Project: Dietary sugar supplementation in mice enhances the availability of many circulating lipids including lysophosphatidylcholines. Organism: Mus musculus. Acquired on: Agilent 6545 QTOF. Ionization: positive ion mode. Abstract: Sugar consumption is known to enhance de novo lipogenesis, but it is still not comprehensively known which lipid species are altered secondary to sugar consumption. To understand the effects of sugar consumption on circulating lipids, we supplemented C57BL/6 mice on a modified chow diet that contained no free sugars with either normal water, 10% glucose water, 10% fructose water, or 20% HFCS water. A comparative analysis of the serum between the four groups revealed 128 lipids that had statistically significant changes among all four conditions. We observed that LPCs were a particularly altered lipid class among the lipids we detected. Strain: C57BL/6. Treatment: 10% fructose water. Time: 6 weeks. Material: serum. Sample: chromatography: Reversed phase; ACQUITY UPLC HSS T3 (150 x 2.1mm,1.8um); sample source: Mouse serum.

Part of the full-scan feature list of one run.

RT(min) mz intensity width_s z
10.22 281.3 4.2e2 12 -
10.22 588.8 4.0e2 5 -
10.23 572.9 1.7e3 10 -
10.23 616.8 1.2e3 58 -
10.23 301.2 6.5e2 8 -
10.23 632.8 4.4e2 18 -
10.23 1122.7 3.8e2 8 -
10.24 408.3 1.3e3 8 -
10.24 990.7 6.0e2 12 -
10.24 814.8 5.9e2 74 -
10.24 214.9 5.5e2 10 -
10.24 278.2 4.2e2 7 -
10.24 1166.7 4.1e2 13 -
10.24 224.9 3.4e2 8 -
10.25 396.9 2.1e3 176 -
10.25 523.3 4.0e2 5 -
10.25 1012.7 3.4e2 34 -
10.25 280.3 1.6e3 11 -
10.25 306.3 9.0e2 6 -
10.25 808.8 3.4e2 8 -
10.25 431.3 3.2e2 3 -
10.26 302.2 6.6e2 6 -
10.26 250.2 4.6e2 8 -
10.28 257.3 4.7e2 9 -
10.29 747.5 9.3e2 6 -
10.29 748.0 8.3e2 5 -
10.30 612.5 9.1e2 5 -
10.33 660.0 3.4e2 4 -
10.35 616.5 4.7e2 43 -
10.35 638.0 3.7e2 8 -
10.35 593.9 3.3e2 3 -
10.36 725.5 1.6e3 5 1
10.38 726.0 1.2e3 7 -
10.39 836.8 5.4e2 138 -
10.40 458.4 1.1e3 7 1
10.41 528.4 4.1e2 36 -
10.41 473.4 4.1e2 22 -
10.43 703.5 1.6e3 7 1
10.43 704.0 1.3e3 7 -
10.49 568.5 7.2e2 5 -
10.49 748.8 4.6e2 3 -
10.50 792.8 6.1e2 4 -
10.53 682.0 1.3e3 7 -
10.54 682.5 8.3e2 6 -
10.54 681.5 1.7e3 8 1
10.56 725.5 4.4e2 10 -
10.56 593.9 3.9e2 12 -
10.57 748.8 4.5e2 6 -
10.58 1012.7 3.3e2 11 -
10.60 660.5 8.1e2 9 -
10.60 434.8 3.5e2 11 -
10.63 660.0 1.5e3 7 -
10.64 524.5 7.0e2 6 -
10.64 283.3 1.8e3 8 -
10.64 792.8 6.7e2 7 -
10.64 304.3 6.2e2 4 -
10.65 990.7 4.0e2 39 -
10.65 408.3 3.7e2 3 -
10.65 430.4 3.6e2 4 -
10.65 563.6 3.6e2 8 -
10.66 748.8 4.5e2 5 -
10.67 423.3 1.1e3 7 1
10.69 858.7 3.4e2 18 -
10.69 638.0 1.5e3 7 -
10.69 383.4 1.0e3 6 1
10.70 458.4 3.7e2 5 -
10.79 616.5 1.0e3 7 -
10.79 616.0 1.8e3 6 -
10.81 480.4 3.2e2 2 -
10.83 1012.7 4.1e2 15 -
10.85 283.3 1.2e3 8 -
10.85 748.8 4.6e2 7 -
10.85 892.5 4.1e2 12 -
10.86 704.0 3.8e2 10 -
10.86 505.4 3.7e2 6 -
10.89 1168.8 3.7e2 6 1
10.89 858.7 3.2e2 8 -
10.90 593.9 1.8e3 6 -
10.91 748.8 3.9e2 2 -
10.92 704.5 3.7e2 7 -
10.92 682.0 3.4e2 15 -
10.93 283.3 1.4e3 4 -
10.93 549.9 3.5e2 7 -
10.93 682.8 3.8e2 15 -
10.93 904.7 3.2e2 7 -
10.94 703.5 5.3e2 14 -
10.95 310.3 4.2e2 7 -
10.96 748.8 4.2e2 3 -
10.96 632.8 3.2e2 18 -
10.96 484.4 3.2e2 8 -
10.98 1124.8 4.8e2 7 1
10.98 236.9 3.4e2 6 -
10.99 571.9 1.5e3 6 -
11.00 298.3 2.1e3 7 1
11.02 572.4 8.0e2 7 -
11.04 748.7 4.3e2 7 -
11.07 792.8 5.6e2 6 -
11.08 716.4 3.4e2 7 -
11.08 1012.7 3.2e2 4 -
11.08 748.8 4.6e2 9 -
